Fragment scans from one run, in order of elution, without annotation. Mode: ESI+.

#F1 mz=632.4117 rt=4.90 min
large [50-100%]: 355.2636
medium [10-50%]: 356.2689,373.2742,431.2801,447.2441,465.2521,466.2565
small [0-10%]: 245.1520,319.2421,337.2529,357.2744,374.2806,391.2813,410.2629,410.7546,429.2364,432.2819,448.2429,449.2827,467.2520,483.2674,484.2617

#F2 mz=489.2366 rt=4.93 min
large [50-100%]: 80.9482,431.2757,447.2434,453.2538,465.2544
medium [10-50%]: 82.9460,393.2204,411.2209,429.2342,433.2335,433.2682,454.2611,456.2467,457.2551,489.2410
small [0-10%]: 199.1161,373.2677,402.2097,432.2809,434.2478,466.2539,483.2642

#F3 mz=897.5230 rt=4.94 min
large [50-100%]: 489.2356
medium [10-50%]: 431.2768,453.2541,491.2375,492.2327
small [0-10%]: 80.9487,193.0959,226.9554,355.2660,454.0870,454.2494,454.2874,466.2714,490.2376,578.8151,589.2249,600.3459,623.3506,855.5314,856.5316,857.5543,861.5631

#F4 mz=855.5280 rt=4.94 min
large [50-100%]: 465.2512,855.5266
medium [10-50%]: 414.3046,447.2437,453.2609,466.2583,483.2591
small [0-10%]: 175.1512,230.1572,431.2785,432.2824,448.2394,453.7947,484.2259,485.2590,603.2983,673.0269,688.0470,690.3622,706.4076,797.8435,818.4005

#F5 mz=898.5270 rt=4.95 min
large [50-100%]: 489.2351
medium [10-50%]: 453.2579,490.2441,491.2309,492.2331,494.2812
small [0-10%]: 150.9781,286.1480,431.2714,432.2802,434.2155,454.2565,471.2705,488.2668,506.3102,507.2712,735.8310,784.0193,789.1503,812.1420,856.5505,861.5162

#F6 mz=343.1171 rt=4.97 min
large [50-100%]: 313.0733,343.1161
medium [10-50%]: 205.0136,218.1310,282.0875,285.0741,297.0724,299.0848,309.0731,310.0836,314.0732,327.0929,330.1103
small [0-10%]: 94.0446,122.0380,159.0323,199.0244,224.1243,240.0399,276.0447,281.0817,311.0861

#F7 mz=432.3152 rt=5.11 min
large [50-100%]: 90.9770,95.0866,108.9953,135.1158,215.1844,257.2005,339.2748,414.3022
medium [10-50%]: 133.0661,140.0645,158.0747,182.9225,187.1519,203.1760,231.2113,239.0079,239.1831,254.9446,287.0119,292.8033,306.2048,351.8186

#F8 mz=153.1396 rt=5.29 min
large [50-100%]: 153.1389
medium [10-50%]: 137.1095
small [0-10%]: 98.0829,111.0917,112.1005,113.9644,142.9919,151.0983

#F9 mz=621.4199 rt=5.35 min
large [50-100%]: 540.0079
medium [10-50%]: 393.9710,413.9783,415.9741,455.9855,475.9968,477.9908,558.0188
small [0-10%]: 227.9880,248.9828,274.9331,289.9426,290.9265,292.9204,331.9534,351.9553,411.9807,457.9803,476.9972,494.0038,495.9975,541.0120

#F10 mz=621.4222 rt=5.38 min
large [50-100%]: 540.0071
medium [10-50%]: 331.9532,393.9702,413.9753,415.9727,455.9877,457.9905,475.9979,477.9896,541.0108,558.0195
small [0-10%]: 269.9961,274.9251,289.9420,290.9247,329.9627,351.9588,373.9625,391.9830,476.9955,559.0107,621.4205

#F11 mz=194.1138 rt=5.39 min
large [50-100%]: 135.0441
medium [10-50%]: 105.0711,107.0493,168.9264
small [0-10%]: 83.9269,85.9453,93.0718,108.0535,119.9635,130.9954,137.0210,150.9409,179.0827,183.9109,194.1136

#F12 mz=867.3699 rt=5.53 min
large [50-100%]: 453.1653
medium [10-50%]: 454.1699,455.1706
small [0-10%]: 80.9457,90.9761,120.9840,185.1138,226.0563,274.9571,319.1491,326.8903,336.8619,345.8899,436.8369,437.1851,456.1736,469.9667,644.0025,646.8611,684.8504,713.1948,819.4826

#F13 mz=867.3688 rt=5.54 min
large [50-100%]: 453.1684
medium [10-50%]: 454.1703,455.1596
small [0-10%]: 158.9615,200.9475,216.9236,256.1694,364.1112,397.2108,437.1931,438.2016,456.1745,532.8005,539.1484,640.8168,645.0442,669.0549,689.0999,695.9789,731.5334,780.0917,795.0070

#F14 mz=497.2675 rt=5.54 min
large [50-100%]: 437.1931
medium [10-50%]: 83.0614,161.0159,184.0712,314.9008,365.0946,438.2016
small [0-10%]: 79.0575,157.0861,185.0169,185.0784,202.9315,228.9219,246.9963,251.0578,272.9756,277.0807,283.0830,293.0700,345.2437,372.8333,464.2863

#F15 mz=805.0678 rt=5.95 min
large [50-100%]: 415.2824
medium [10-50%]: 416.2859,433.2932
small [0-10%]: 357.2784,417.2878,434.2964,608.4199,608.9208

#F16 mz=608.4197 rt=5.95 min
large [50-100%]: 357.2795
medium [10-50%]: 358.2837,431.2472,449.2578,467.2674
small [0-10%]: 161.1308,189.1669,207.1370,263.2005,339.2697,340.2700,359.2830,403.2707,412.2729,412.7713,413.2429,421.2821,432.2509,450.2596,468.2682,599.9152,608.4185

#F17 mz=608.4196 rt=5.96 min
large [50-100%]: 357.2782
medium [10-50%]: 358.2824,431.2445,449.2580,450.2629,467.2664
small [0-10%]: 123.1202,127.0781,175.1500,207.1367,215.1790,221.1501,247.1757,339.2660,359.2864,394.2651,403.7681,412.2725,413.2568,413.7762,421.2855,432.2484

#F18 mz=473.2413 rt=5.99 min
large [50-100%]: 413.2301,415.2820,437.2625
medium [10-50%]: 80.9475,82.9439,147.1188,192.9547,337.2697,416.2800,417.3029,431.2549,433.2952,438.2625,439.2680,449.2509,467.2700,473.2343
small [0-10%]: 174.8953,403.1198,407.2022,450.2459,451.2686

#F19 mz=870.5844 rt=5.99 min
large [50-100%]: 337.2754,475.2380,478.2933
medium [10-50%]: 81.0707,82.9459,155.0127,216.0677,338.2746,412.2177,415.2729,417.2438,437.2614,438.2625,460.2888,461.2512,473.2273,474.2445,476.2380,479.2953,867.3018
small [0-10%]: 404.1998,466.1803

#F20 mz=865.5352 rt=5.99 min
large [50-100%]: 473.2426
medium [10-50%]: 437.2653,474.2402,475.2359
small [0-10%]: 80.9488,127.0844,136.0782,216.0604,337.2755,359.2932,366.1796,415.2884,438.2621,455.2671,460.2859,471.2616,472.2870,475.7931,476.2422,478.2946,523.2701,635.1719

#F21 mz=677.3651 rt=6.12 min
large [50-100%]: 677.3688
medium [10-50%]: 155.1195,184.0715,197.9392,206.9442,226.9466,243.1314,312.1141,362.0303,377.2466,484.2346,495.8190,607.1602,609.1977
small [0-10%]: 200.9536,207.9313,334.9555,405.9832,497.2097,497.2878,527.0266,629.3035

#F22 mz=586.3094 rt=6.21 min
large [50-100%]: 104.1064,459.2495
medium [10-50%]: 146.9804,313.2709,460.2498,478.3324,518.3199,519.3249
small [0-10%]: 86.0981,118.0883,135.8241,137.0403,151.1103,172.9947,197.1227,240.0990,254.9007,402.8683,437.2068,458.1219,529.0424,583.2534

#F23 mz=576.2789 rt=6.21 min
large [50-100%]: 104.1078,459.2472
medium [10-50%]: 128.9540,236.9233,266.8696,313.2843,460.2486,518.3248,519.3325,573.4779,574.5129
small [0-10%]: 198.9848,244.8418,258.8957,259.1325,262.9236,299.9943,314.8529,314.9859,437.2013,460.1502,466.9327

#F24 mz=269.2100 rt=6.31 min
large [50-100%]: 186.2228
medium [10-50%]: 86.0613,86.0962,102.9552,109.0636,133.0668,192.9136,210.0197,229.0558,231.0672,266.9070

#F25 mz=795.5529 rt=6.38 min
large [50-100%]: 795.5498
medium [10-50%]: 80.9501,219.1994,289.1146,388.8648,489.8987,528.9695,651.9044
small [0-10%]: 117.9598,158.9633,174.0304,191.9324,264.9274,304.8942,437.1912,445.3411,477.0805,487.2144,553.0480,594.7608,659.3785,714.3087

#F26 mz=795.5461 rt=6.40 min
large [50-100%]: 795.5455
medium [10-50%]: 155.0194,226.9520,247.1255,320.8535,430.8399,476.8359,535.2784
small [0-10%]: 129.1072,184.8532,200.9615,216.9169,270.8655,332.9028,332.9273,409.2234,550.2278,579.7244,667.5034,725.0630,730.9294,753.4901

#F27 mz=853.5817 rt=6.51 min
large [50-100%]: 140.0740,226.9503,354.1147,378.9141,430.9137,514.8885,518.2589,670.6063,794.6065
medium [10-50%]: 227.9514,239.8992,256.9880,295.1666,354.1931,371.1759,374.9033,375.2242,448.9865,548.8428,582.8749,595.1631,832.9833

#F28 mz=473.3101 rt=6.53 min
large [50-100%]: 473.3076
medium [10-50%]: 200.9511,415.3031
small [0-10%]: 120.0875,122.9372,158.0959,158.9620,179.0358,205.0400,214.9725,222.9570,228.9676,231.0530,255.2428,293.1369,305.1628,319.7903,339.1978,364.1713,373.2353,436.1650,471.3633

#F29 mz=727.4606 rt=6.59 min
large [50-100%]: 727.4605
medium [10-50%]: 90.9791,320.8647,542.4804,724.8096
small [0-10%]: 92.9806,164.9267,211.9834,216.9155,226.9289,337.9401,338.3452,341.2086,395.2184,402.9937,514.6773,516.3325,535.0460,666.4791,679.4426,719.9187,723.9698

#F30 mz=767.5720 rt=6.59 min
large [50-100%]: 226.9518,357.2786
medium [10-50%]: 107.0891,135.1142,138.0546,158.9647,184.0747,199.1500,200.9560,215.0161,216.1972,221.1515,244.8721,304.9158,359.8345,362.9200,430.9062,437.1898,501.3860,574.9422,641.9205,674.8163

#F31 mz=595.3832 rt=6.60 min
large [50-100%]: 595.3828
medium [10-50%]: 252.8746
small [0-10%]: 120.9887,137.1322,172.9593,184.8896,200.9541,215.0805,215.1033,273.1660,319.1599,331.1761,346.7836,375.1719,375.8564,421.6579,453.3713,478.2036,502.1169,592.3582,592.5751,593.4220

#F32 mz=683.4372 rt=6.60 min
large [50-100%]: 683.4354
medium [10-50%]: 80.9482,226.9534,345.2384,620.3505
small [0-10%]: 90.9745,184.8869,197.0257,198.9622,200.1049,202.9544,272.9690,278.2545,292.1260,311.0073,332.1933,355.2600,385.2339,498.2360,546.3568,615.2466,680.4193

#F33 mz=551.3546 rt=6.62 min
large [50-100%]: 551.3547
medium [10-50%]: 80.9476,184.0703,255.1338,437.2598
small [0-10%]: 82.9456,90.9774,172.1233,218.9227,337.3411,345.1804,363.1790,369.0191,369.3263,406.1863,414.1280,415.1848,429.1758,455.2646,489.2839,533.0744,536.3280

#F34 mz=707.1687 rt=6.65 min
large [50-100%]: 184.0742
medium [10-50%]: 200.9543,707.1700
small [0-10%]: 87.1005,90.9754,109.0664,117.0900,126.0862,128.9470,158.9590,185.0728,216.1028,232.2048,242.1045,341.2144,348.8714,364.8696,438.2480,514.8829,571.1755,573.7445,689.6720

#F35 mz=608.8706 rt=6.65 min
large [50-100%]: 200.9539
medium [10-50%]: 90.9776,319.2247,336.9963,605.4212,606.3984
small [0-10%]: 128.9568,164.9144,226.9486,259.1479,268.9460,281.1740,290.8164,336.9300,345.1983,362.8509,381.3018,421.2310,522.4229,600.6945,606.4732,606.8749

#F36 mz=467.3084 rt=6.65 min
large [50-100%]: 467.3101
medium [10-50%]: 113.9401,302.9638,329.1866,464.1349
small [0-10%]: 80.9485,83.0847,128.9540,184.0738,184.8862,193.9331,203.1081,212.0371,243.1770,287.1138,317.2152,329.1263,345.2348,403.2262,424.3106,464.2917,465.2522

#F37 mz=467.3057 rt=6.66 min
large [50-100%]: 467.3104
medium [10-50%]: 128.9581,184.8885,185.8933,241.0347,252.8767,285.0417,317.2392,413.3177,464.3238
small [0-10%]: 95.0849,155.1804,156.9529,166.9298,184.0739,239.0424,302.6792,315.1332,323.1784,388.2907,400.3118,431.2765

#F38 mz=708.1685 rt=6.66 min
large [50-100%]: 184.0746,185.0760,708.1598
medium [10-50%]: 113.1271,184.8902,187.1331,200.9520,260.2030,264.9258,318.9320,320.8711,336.9279,368.8813,377.2445,421.1258,432.8907,438.8897,441.1306,477.2111,515.7913,548.1765,705.5023

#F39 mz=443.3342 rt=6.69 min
large [50-100%]: 443.3352
medium [10-50%]: 167.9445,171.9402,186.9135,221.1247,427.3470,441.3184
small [0-10%]: 99.0811,128.9541,163.1131,217.1012,229.1189,254.2820,261.8475,287.0116,330.8214,337.1313,366.2494,425.3049,427.3069,440.3517

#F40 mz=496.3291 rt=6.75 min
large [50-100%]: 90.9769,158.9633,226.9516
medium [10-50%]: 425.2156,461.2018,496.3290
small [0-10%]: 123.1149,137.0975,176.9751,224.8830,242.8422,253.8741,284.2640,294.8628,319.1395,361.1694,386.3262,428.2926,430.8272,437.1853,447.2153,453.2630

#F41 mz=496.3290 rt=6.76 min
large [50-100%]: 90.9764,158.9656,496.3276
medium [10-50%]: 184.8936,226.9511
small [0-10%]: 83.0604,158.9294,215.1215,221.9213,243.8456,263.9335,285.8446,323.1032,344.1470,362.9296,365.1149,405.3387,416.1650,453.2587,455.2047,493.2384,494.2386

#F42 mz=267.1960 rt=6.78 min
large [50-100%]: 83.0487,123.0812,128.9521,144.0580,175.1081,209.1350

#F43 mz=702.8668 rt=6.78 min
large [50-100%]: 184.0728,226.9518
medium [10-50%]: 158.9646,362.9243
small [0-10%]: 125.0024,128.9498,158.8856,184.8747,200.9547,216.0992,216.9232,343.2143,350.3534,357.1635,358.8894,364.9607,376.8910,462.8897,526.0493,566.8195,641.1513,658.0734

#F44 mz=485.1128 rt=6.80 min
large [50-100%]: 485.1112
medium [10-50%]: 88.0770,90.9782,115.0754,128.9520,184.8922,216.9238,437.2705
small [0-10%]: 80.9470,142.9751,172.9576,182.0574,184.0718,195.1357,215.0529,245.9051,284.8045,297.7913,343.2273,429.3073,438.2679,465.0728

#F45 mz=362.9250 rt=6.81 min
large [50-100%]: 90.9766,158.9634
medium [10-50%]: 361.2378
small [0-10%]: 91.9787,131.0876,153.0698,156.9882,165.1093,179.0589,184.8896,190.1017,226.9155,226.9572,251.0530,263.1518,294.8762,361.1355,361.2840

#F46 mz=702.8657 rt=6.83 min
large [50-100%]: 184.0739,226.9509
medium [10-50%]: 158.9652,362.9294
small [0-10%]: 82.9437,86.0941,90.9752,118.9708,185.0772,244.9658,265.2505,294.9389,295.8602,392.3140,409.3622,430.8452,431.3349,439.3840,491.2786,568.1426,568.9625,618.2839

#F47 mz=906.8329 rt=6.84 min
large [50-100%]: 226.9513,430.9124
medium [10-50%]: 90.9762,200.9514,294.9383,362.9285,470.9346,504.9694,843.5395
small [0-10%]: 128.9571,181.0876,347.1970,352.9152,364.8764,365.9103,435.1699,442.9012,467.1219,493.5349,535.1802,536.1644,714.9573

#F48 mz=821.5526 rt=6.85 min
large [50-100%]: 821.5599
medium [10-50%]: 184.0735,200.9557,226.9501
small [0-10%]: 90.9759,100.0127,174.9546,192.1937,218.9166,267.1269,282.8934,336.9279,347.1990,478.8467,500.1537,570.1566,640.6160,642.5757,647.4996,713.4896,757.4729,819.5364

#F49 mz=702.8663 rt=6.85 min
large [50-100%]: 184.0741,226.9522
medium [10-50%]: 158.9650,362.9258,363.9286
small [0-10%]: 86.0961,90.9763,124.9966,147.0654,185.0771,200.9491,263.9088,268.0829,273.1741,294.9388,361.2565,430.8403,430.9087,438.2360,573.8853,679.4316,699.4609

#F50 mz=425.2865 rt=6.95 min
large [50-100%]: 425.2869
medium [10-50%]: 83.0574,149.0700,184.8929,210.1877,222.9795
small [0-10%]: 120.0819,158.9628,161.0193,182.8902,218.2722,218.9193,255.0813,271.1530,315.1169,315.1532,323.3303,324.2906,369.2509,377.2480,378.2732,396.3924

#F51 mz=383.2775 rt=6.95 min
large [50-100%]: 383.2751
medium [10-50%]: 125.0023,208.9090
small [0-10%]: 184.8887,255.2103,323.1819,348.3221,365.3315,381.2660

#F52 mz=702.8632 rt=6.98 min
large [50-100%]: 226.9507
medium [10-50%]: 158.9641,184.0731,362.9237
small [0-10%]: 82.0498,90.9757,200.9518,234.9090,252.8741,264.2730,294.8728,294.9368,362.8492,387.1138,428.9924,430.9145,519.3605,634.4614,640.3671,643.3088,671.9460,699.9632

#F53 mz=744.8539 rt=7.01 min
large [50-100%]: 200.9527
medium [10-50%]: 158.9639,226.9521,336.9270
small [0-10%]: 90.9763,181.0231,201.9559,202.9517,268.9594,337.9250,378.9240,384.8633,404.8349,404.9194,461.2723,472.9000,473.2699,476.9964,540.8141,650.8663,741.5495,743.1512

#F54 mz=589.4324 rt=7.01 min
large [50-100%]: 587.5478,589.4307
medium [10-50%]: 184.8878,200.9586,216.9206,252.8764,320.8660,543.2311
small [0-10%]: 119.0847,174.9980,175.0893,216.9469,226.9499,242.8493,252.9679,307.0662,315.1534,453.2507,453.2801,474.1884,518.3101,544.3705

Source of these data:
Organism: Gardnerella vaginalis
Instrument: maXis
Preparation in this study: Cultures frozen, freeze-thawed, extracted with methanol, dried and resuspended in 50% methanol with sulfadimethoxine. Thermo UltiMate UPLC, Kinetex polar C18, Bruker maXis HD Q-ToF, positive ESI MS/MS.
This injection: time: 72 h anaerobic incubation; medium: fecal culture medium with bile salts; material: bacterial culture; method: polar C18 reverse phase, positive ESI, maXis Q-ToF; strain: Gardnerella vaginalis JCP8522; extract: methanol
Study: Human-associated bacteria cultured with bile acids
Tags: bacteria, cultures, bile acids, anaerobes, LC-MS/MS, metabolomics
